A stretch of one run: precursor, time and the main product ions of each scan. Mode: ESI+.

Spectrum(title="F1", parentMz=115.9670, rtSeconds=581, peaks=[(55.0546,21),(56.9647,27),(57.9345,59),(58.0655,57),(59.0728,68),(60.0444,57),(72.0808,47),(72.9359,22),(74.9307,49),(87.0921,41),(90.9478,22),(91.0011,54),(91.9993,30),(92.9988,35),(100.0056,33),(108.9583,73),(110.9587,100),(112.9540,44)])

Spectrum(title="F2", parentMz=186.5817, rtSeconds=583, peaks=[(84.9596,95),(97.9914,14),(102.9701,12),(116.0021,9),(116.9719,16),(117.9796,12),(120.9814,29),(121.9660,16),(132.9668,8),(134.0124,13),(136.0455,8),(138.9915,100),(143.9970,14),(148.9620,17),(152.0234,19),(162.0078,26),(164.0409,10),(180.0177,40)])

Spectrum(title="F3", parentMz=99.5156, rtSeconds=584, peaks=[(56.9648,100),(57.9350,5),(59.0604,8),(60.0448,5),(71.9508,5),(74.9752,6),(79.0179,13),(87.0040,4),(88.0231,32),(92.9859,6),(95.0088,5),(97.0097,17),(97.0286,19),(97.9916,12),(98.0073,9)])

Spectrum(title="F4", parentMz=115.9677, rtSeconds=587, peaks=[(55.0545,35),(56.9653,27),(57.9348,44),(58.0657,71),(59.0730,76),(59.9304,29),(60.0446,63),(72.0806,45),(76.9322,23),(87.0914,51),(91.0012,51),(91.9990,28),(92.9471,29),(92.9992,27),(100.0066,36),(108.9584,93),(110.9582,100),(112.9541,60)])

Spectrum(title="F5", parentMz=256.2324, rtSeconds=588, peaks=[(55.0540,33),(83.0853,37),(91.0536,52),(95.0847,27),(105.0701,35),(115.0545,49),(129.0695,38),(141.0706,36),(155.0853,39),(163.0271,27),(171.9859,28),(181.0379,71),(210.9216,63),(222.9453,27),(233.9370,29),(250.9389,100),(251.0815,31),(251.9474,44)])

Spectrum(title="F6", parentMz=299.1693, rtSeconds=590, peaks=[(55.0178,62),(55.0543,81),(67.0542,34),(79.0540,38),(83.0853,100),(89.0383,38),(91.0541,82),(93.0699,44),(105.0700,34),(117.0701,34),(128.0623,58),(129.0700,92),(141.0701,80),(143.0854,36),(154.0775,35),(155.0855,83),(167.0856,35),(169.1014,38)])

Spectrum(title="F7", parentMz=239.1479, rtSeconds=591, peaks=[(79.0541,31),(91.0537,50),(98.9751,53),(105.0697,30),(115.0543,39),(128.0619,45),(129.0699,56),(134.9967,30),(141.0699,67),(153.0072,100),(154.0772,32),(155.0862,51),(165.0690,34),(167.0849,30),(169.1013,32),(176.0232,38),(179.0855,32),(210.9222,52)])

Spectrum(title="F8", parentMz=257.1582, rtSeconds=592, peaks=[(84.9598,28),(89.0597,21),(115.0548,20),(121.1009,17),(138.9913,33),(156.8894,23),(174.9006,19),(192.9095,22),(194.9481,29),(210.9215,59),(222.9442,45),(228.9327,17),(233.9003,20),(233.9364,33),(234.9613,28),(250.9378,100),(251.9103,19),(251.9464,63)])

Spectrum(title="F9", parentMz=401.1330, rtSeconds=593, peaks=[(81.0693,4),(95.0487,4),(95.0857,4),(109.1014,4),(133.1022,4),(153.0055,7),(171.1377,100),(172.1420,7),(241.1579,5),(242.1586,4),(250.9394,10),(283.2610,4),(299.2005,11),(300.2025,4),(342.2052,46),(343.2101,9),(398.2387,5),(399.2493,5)])

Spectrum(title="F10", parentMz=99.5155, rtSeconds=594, peaks=[(56.9648,100),(57.9346,5),(59.0606,19),(60.0445,5),(71.9519,4),(74.9751,6),(79.0177,12),(88.0228,44),(92.9853,6),(95.0091,5),(97.0093,16),(97.0282,16),(97.9912,10),(98.0066,6)])

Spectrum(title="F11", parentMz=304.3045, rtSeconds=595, peaks=[(58.0650,9),(91.0542,80),(113.0603,4),(138.9912,3),(202.8966,3),(212.2365,100),(213.2406,13),(238.9166,5),(240.9086,4),(258.9205,3),(276.8925,4)])

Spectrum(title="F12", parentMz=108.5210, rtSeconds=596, peaks=[(56.9648,16),(57.9347,4),(87.0038,26),(88.0042,15),(88.0234,4),(96.0095,13),(97.0095,100),(98.0073,4),(102.9556,3),(106.0149,66)])

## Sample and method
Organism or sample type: Psiadia lucida
Preparation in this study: Plant extracts in hexane or methanol; LC-MS/MS with collision energies of 20 and 40 eV; different injection volumes.
Extract: hexane extract
Dataset: LC-MS/MS analysis of Psiadia lucida from Madagascar
MassIVE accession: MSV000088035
